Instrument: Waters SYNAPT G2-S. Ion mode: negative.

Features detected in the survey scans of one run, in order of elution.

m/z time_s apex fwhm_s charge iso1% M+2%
502.1356 14 4.2e2 13 - - -
619.0281 14 3.9e2 13 - - -
566.0952 14 3.7e2 9 - - -
341.1807 14 3.1e2 7 - - -
391.8859 15 7.5e2 10 - - -
418.0737 15 5.8e2 8 - - -
452.1214 15 5.2e2 6 - - -
266.1530 15 3.2e2 12 - - -
221.9476 15 2.9e2 20 - - -
245.9583 15 2.6e2 10 - - -
474.1027 16 7.8e2 11 1 29 -
442.0923 16 7.1e2 7 - - -
416.0807 16 5.6e2 6 - - -
198.9396 16 5.4e2 9 - - -
171.8793 16 3.9e2 9 - - -
488.0792 16 2.6e2 11 - - -
221.8429 17 6.8e2 7 - - -
193.8150 17 6.4e2 5 - - -
181.8973 17 6.2e2 19 - - -
471.1108 17 6.0e2 12 - - -
256.8939 17 4.0e2 9 - - -
184.8766 17 3.7e2 17 - - -
353.2016 17 2.9e2 14 - - -
219.8449 18 9.1e2 9 - - -
124.8907 18 5.8e2 14 - - -
165.8437 18 5.7e2 8 - - -
123.9012 18 5.3e2 17 - - -
255.8229 18 5.2e2 10 - - -
369.1278 18 4.7e2 15 - - -
196.9434 18 3.8e2 12 - - -
332.7982 18 3.3e2 8 - - -
231.8696 18 3.1e2 13 - - -
181.9064 18 3.0e2 8 - - -
208.9324 18 2.7e2 16 - - -
355.8556 18 2.7e2 13 - - -
229.8737 19 7.7e2 16 - - -
242.8877 19 7.6e2 10 - - -
141.8677 19 6.7e2 8 - - -
224.8271 19 6.6e2 4 - - -
219.8621 19 5.2e2 18 - - -
104.9275 19 5.1e2 18 - - -
178.8332 19 4.6e2 4 - - -
188.8565 19 4.6e2 7 - - -
203.8445 19 3.6e2 7 - - -
223.9625 19 3.6e2 16 - - -
170.8706 19 3.5e2 15 - - -
269.9059 19 3.4e2 7 - - -
143.8642 19 3.4e2 6 - - -
211.8288 19 2.9e2 4 - - -
129.8664 19 2.8e2 13 - - -
488.1110 19 2.8e2 12 - - -
215.9046 20 7.0e2 13 - - -
232.8580 20 6.9e2 8 - - -
159.8590 20 6.6e2 8 - - -
259.8764 20 5.5e2 3 - - -
324.8449 20 5.0e2 7 - - -
61.9874 20 5.0e2 15 - - -
179.9276 20 4.6e2 12 - - -
421.8411 20 3.8e2 9 - - -
187.8620 20 3.6e2 5 - - -
224.9203 20 3.3e2 8 - - -
217.9013 21 6.5e2 10 - - -
437.8286 21 5.6e2 9 - - -
324.8552 21 3.6e2 7 - - -
279.8591 21 3.5e2 7 - - -
407.8628 21 2.5e2 11 - - -
137.8981 21 2.3e2 10 - - -
197.8905 21 2.2e2 9 - - -
213.8735 21 2.1e2 15 - - -
469.7833 22 7.8e2 16 - - -
278.8521 22 7.4e2 16 - - -
305.8625 22 6.7e2 8 - - -
378.7778 22 6.6e2 13 - - -
410.8127 22 6.4e2 10 - - -
185.0276 22 6.1e2 9 - - -
357.8332 22 6.1e2 7 - - -
218.8684 22 6.1e2 13 - - -
660.7112 22 4.1e2 11 - - -
223.9016 22 3.5e2 15 - - -
327.8789 22 3.3e2 14 - - -
129.9749 22 3.1e2 19 - - -
391.8901 23 6.8e2 21 - - -
326.8526 23 4.5e2 14 - - -
363.8921 23 4.5e2 12 - - -
416.8487 23 4.0e2 11 - - -
502.1025 23 3.7e2 5 - - -
221.8767 23 3.5e2 11 - - -
467.7887 23 3.2e2 11 - - -
605.7582 23 2.9e2 12 - - -
424.8203 25 7.0e2 9 - - -
173.8703 25 4.6e2 24 - - -
218.9479 25 3.9e2 6 - - -
408.8172 25 3.9e2 8 - - -
323.1659 25 3.6e2 7 - - -
274.8587 25 3.4e2 20 - - -
478.8133 25 2.4e2 8 - - -
285.9089 26 8.3e2 16 - - -
395.7810 26 7.6e2 13 - - -
295.9036 26 6.9e2 20 - - -
550.8031 26 4.8e2 7 - - -
199.0429 26 4.0e2 7 - - -
537.7687 26 4.0e2 11 - - -
257.9143 26 3.1e2 14 - - -
105.9354 26 2.8e2 8 - - -
470.7868 26 2.2e2 8 - - -
103.0141 26 2.0e2 6 - - -
306.8827 26 1.8e2 9 - - -
246.9416 27 8.3e2 8 - - -
359.8713 27 4.5e2 10 - - -
349.8560 27 4.2e2 8 - - -
209.9268 28 5.1e2 21 - - -
197.9029 28 5.1e2 5 - - -
289.8847 28 5.1e2 10 - - -
380.8863 28 4.9e2 12 - - -
198.9363 28 4.8e2 8 - - -
143.9342 28 4.4e2 23 - - -
183.9125 28 4.3e2 18 - - -
434.8207 28 3.7e2 5 - - -
304.8688 28 3.5e2 10 - - -
179.9354 28 3.5e2 11 - - -
354.8321 28 2.9e2 8 - - -
211.9087 29 7.7e2 13 - - -
195.9131 29 7.3e2 21 - - -
205.9352 29 5.2e2 16 - - -
147.8914 29 5.1e2 7 - - -
278.8596 29 3.7e2 5 - - -
237.9068 29 3.4e2 14 - - -
235.9632 29 3.2e2 9 - - -
305.8592 30 7.7e2 5 - - -
154.9745 30 5.9e2 10 - - -
138.9062 30 2.4e2 7 - - -
568.7725 30 2.3e2 11 - - -
486.7864 31 7.9e2 4 - - -
87.9245 31 7.8e2 19 - - -
136.9091 31 6.9e2 7 - - -
194.9050 31 6.7e2 10 - - -
306.8586 31 6.6e2 3 - - -
566.7758 31 6.4e2 7 - - -
297.8284 31 6.3e2 16 - - -
291.8831 31 6.0e2 15 - - -
335.8870 31 5.2e2 3 - - -
324.8607 31 4.9e2 3 - - -
260.8623 31 3.6e2 11 - - -
350.8742 31 3.5e2 19 - - -
353.8836 31 2.9e2 6 - - -
118.9430 31 2.3e2 17 - - -
288.9369 32 8.3e2 4 - - -
583.7495 32 6.5e2 5 - - -
118.9659 32 4.6e2 8 - - -
324.8809 32 3.6e2 5 - - -
519.7803 33 9.1e2 4 - - -
144.9430 33 7.4e2 10 - - -
130.9829 33 7.0e2 6 - - -
143.9375 33 5.8e2 7 - - -
513.8160 33 5.5e2 8 - - -
488.7695 33 4.0e2 5 - - -
194.9237 34 8.9e2 8 - - -
476.8299 34 8.6e2 4 - - -
202.9174 34 7.9e2 6 - - -
725.7415 34 7.5e2 4 - - -
160.9767 34 7.1e2 15 - - -
384.8602 34 7.0e2 7 - - -
721.8002 35 8.6e2 5 - - -
686.7905 35 8.3e2 5 - - -
608.8438 35 8.1e2 5 - - -
478.8503 35 7.8e2 5 - - -
576.8609 35 7.4e2 4 - - -
410.8616 35 7.4e2 7 - - -
238.9316 35 7.0e2 5 - - -
585.8218 35 6.2e2 6 - - -
146.9232 35 5.4e2 8 - - -
303.9133 35 5.3e2 6 - - -
268.9077 36 8.0e2 6 - - -
538.8588 36 7.9e2 5 - - -
276.0166 36 5.2e2 7 - - -
306.9185 36 5.0e2 4 - - -
338.8935 37 8.7e2 6 - - -
342.8738 37 8.3e2 6 - - -
339.9117 37 6.7e2 5 - - -
171.9568 38 9.1e2 7 - - -
437.9097 38 9.1e2 4 - - -
529.1483 38 8.9e2 4 - - -
324.9250 38 8.7e2 6 - - -
515.1325 38 8.6e2 7 - - -
184.9179 38 8.3e2 8 - - -
171.0019 38 7.3e2 6 - - -
332.9216 38 6.3e2 6 - - -
759.1453 38 6.1e2 5 - - -
447.1452 39 9.3e2 8 - - -
263.8773 39 8.1e2 9 - - -
134.8643 39 6.6e2 6 - - -
158.9375 39 6.1e2 11 - - -
459.9535 39 5.6e2 4 - - -
523.0912 40 9.2e2 6 - - -
265.8742 40 8.7e2 6 - - -
335.1110 40 7.4e2 9 - - -
391.9668 40 6.8e2 8 - - -
563.1549 40 6.1e2 8 - - -
475.1761 40 4.9e2 7 - - -
646.1862 41 9.0e2 8 - - -
